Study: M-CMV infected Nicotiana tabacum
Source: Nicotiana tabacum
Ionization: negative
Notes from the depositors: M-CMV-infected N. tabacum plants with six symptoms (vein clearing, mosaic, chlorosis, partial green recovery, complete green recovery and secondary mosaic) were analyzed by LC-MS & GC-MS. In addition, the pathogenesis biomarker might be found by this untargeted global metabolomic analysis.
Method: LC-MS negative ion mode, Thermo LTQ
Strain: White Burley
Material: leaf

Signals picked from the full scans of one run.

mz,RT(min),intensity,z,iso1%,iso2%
397.2,2.48,8.9e2,-,-,-
509.3,2.48,8.4e2,-,-,-
361.3,2.48,8.0e2,-,-,-
533.0,2.48,6.9e2,-,-,-
398.8,2.48,6.6e2,-,-,-
327.2,2.49,7.1e2,-,-,-
323.1,2.50,3.8e3,-,-,-
375.2,2.50,1.5e3,1,29,-
142.1,2.50,1.3e3,-,-,-
274.2,2.50,7.8e2,-,-,-
424.4,2.50,7.4e2,-,-,-
514.7,2.50,7.0e2,-,-,-
349.2,2.51,4.1e3,-,-,-
417.4,2.51,2.3e3,1,30,-
416.6,2.51,1.8e3,-,-,-
156.3,2.51,1.7e3,-,-,-
259.1,2.51,1.5e3,-,-,-
391.3,2.51,1.1e3,1,32,-
429.3,2.51,9.2e2,-,-,-
412.7,2.51,8.8e2,-,-,-
358.3,2.51,8.4e2,-,-,-
692.0,2.52,1.4e3,-,-,-
373.2,2.52,1.3e3,-,-,-
430.3,2.52,9.2e2,-,-,-
405.1,2.52,7.1e2,-,-,-
160.2,2.52,1.6e3,-,-,-
521.1,2.53,3.4e3,-,-,-
423.2,2.53,1.1e3,-,-,-
356.3,2.54,8.9e2,-,-,-
465.3,2.54,6.8e2,-,-,-
428.2,2.54,6.6e2,-,-,-
472.2,2.55,7.6e2,-,-,-
396.2,2.55,6.9e2,-,-,-
254.5,2.56,3.5e3,-,-,-
711.7,2.56,9.6e2,-,-,-
458.3,2.56,9.2e2,-,-,-
344.3,2.56,3.0e3,1,25,21
317.3,2.56,9.1e2,-,-,-
449.3,2.56,8.6e2,-,-,-
367.1,2.57,3.4e3,-,-,-
397.2,2.57,2.7e3,1,22,-
111.1,2.57,2.6e3,-,-,-
368.1,2.57,1.9e3,-,-,-
433.1,2.57,1.8e3,1,43,-
320.2,2.57,1.1e3,-,-,-
365.3,2.58,2.1e3,1,31,-
714.4,2.58,1.9e3,-,-,-
361.2,2.58,1.6e3,-,-,-
503.1,2.58,9.2e2,-,-,-
321.1,2.58,6.9e2,-,-,-
247.1,2.59,1.7e3,-,-,-
206.3,2.59,1.1e3,-,-,-
499.4,2.60,2.7e3,1,25,-
219.1,2.60,2.4e3,-,-,-
527.3,2.60,7.1e2,-,-,-
96.2,2.61,1.9e3,-,-,-
419.2,2.61,1.8e3,-,-,-
405.2,2.61,3.2e3,-,-,-
421.3,2.61,1.2e3,-,-,-
403.2,2.61,1.0e3,-,-,-
372.3,2.61,7.4e2,-,-,-
146.0,2.63,4.8e3,-,-,-
215.1,2.63,3.0e3,1,20,-
214.1,2.63,2.5e3,-,-,-
387.1,2.63,1.4e3,-,-,-
405.0,2.63,1.3e3,-,-,-
276.0,2.63,1.1e3,-,-,-
567.2,2.63,8.8e2,-,-,-
291.1,2.63,7.8e2,-,-,-
389.1,2.63,7.6e2,-,-,-
429.2,2.64,1.3e3,-,-,-
222.3,2.64,1.3e3,-,-,-
211.0,2.65,2.2e3,-,-,-
371.2,2.65,2.0e3,-,-,-
265.1,2.65,1.4e3,-,-,-
252.0,2.65,1.2e3,-,-,-
351.1,2.65,1.2e3,1,36,-
518.5,2.65,7.1e2,-,-,-
478.8,2.65,6.9e2,-,-,-
236.3,2.65,1.4e3,-,-,-
235.2,2.66,3.8e3,-,-,-
354.8,2.66,2.8e3,1,24,-
463.3,2.66,1.8e3,-,-,-
435.5,2.66,1.4e3,-,-,-
375.2,2.66,1.1e3,-,-,-
282.4,2.66,1.0e3,-,-,-
526.2,2.66,8.8e2,-,-,-
259.1,2.67,1.4e3,-,-,-
523.3,2.67,1.1e3,-,-,-
335.1,2.67,1.0e3,-,-,-
354.1,2.67,8.5e2,-,-,-
368.2,2.67,8.2e2,-,-,-
243.1,2.68,5.1e3,-,-,-
481.3,2.68,1.0e3,-,-,-
365.1,2.69,2.7e3,-,-,-
467.3,2.69,2.6e3,1,38,-
341.1,2.69,1.4e3,-,-,-
431.2,2.69,1.2e3,-,-,-
204.2,2.69,1.0e3,-,-,-
432.5,2.69,8.1e2,-,-,-
